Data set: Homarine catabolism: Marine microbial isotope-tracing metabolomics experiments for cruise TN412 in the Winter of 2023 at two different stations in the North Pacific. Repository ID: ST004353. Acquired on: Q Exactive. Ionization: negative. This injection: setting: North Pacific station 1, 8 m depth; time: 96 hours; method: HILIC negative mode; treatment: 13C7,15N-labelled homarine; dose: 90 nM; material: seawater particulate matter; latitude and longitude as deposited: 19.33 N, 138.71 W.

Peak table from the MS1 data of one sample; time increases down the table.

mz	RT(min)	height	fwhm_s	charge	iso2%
123.055	19.21	8.5e4	18	-	-
61.026	19.21	6.7e4	11	-	-
340.847	19.21	5.5e4	20	-	-
96.056	19.21	2.7e4	14	-	-
282.856	19.22	2.3e5	14	-	-
81.045	19.22	9.0e4	9	-	-
268.857	19.22	6.8e4	16	-	-
276.839	19.22	5.6e4	15	-	-
107.049	19.22	4.5e4	31	-	-
276.848	19.22	4.2e4	14	-	-
211.278	19.22	3.3e4	12	-	-
403.792	19.22	3.2e4	8	-	-
261.862	19.24	5.1e4	11	-	-
119.024	19.24	4.2e4	9	-	-
117.018	19.24	3.7e4	8	-	-
256.237	19.24	3.7e4	28	-	-
318.915	19.24	3.4e4	12	-	-
165.040	19.24	3.4e4	5	-	-
145.051	19.26	1.6e5	15	-	-
134.035	19.26	1.2e5	8	-	-
122.035	19.26	1.1e5	9	-	-
65.997	19.26	1.1e5	12	-	-
118.040	19.26	1.0e5	9	-	-
86.024	19.26	1.0e5	44	-	-
107.024	19.26	1.0e5	12	-	-
131.035	19.26	9.5e4	16	-	-
124.051	19.26	7.1e4	9	-	-
121.040	19.26	6.8e4	14	-	-
66.009	19.26	6.8e4	25	-	-
322.849	19.26	6.4e4	15	-	-
147.067	19.26	6.1e4	19	-	-
108.019	19.26	6.0e4	28	-	-
125.035	19.26	5.8e4	24	-	-
99.019	19.26	5.2e4	33	-	-
111.019	19.26	5.1e4	38	-	-
96.008	19.26	4.7e4	13	-	-
144.056	19.26	4.0e4	9	-	-
98.035	19.26	3.8e4	5	-	-
113.035	19.26	3.4e4	13	-	-
284.268	19.26	2.8e4	8	-	-
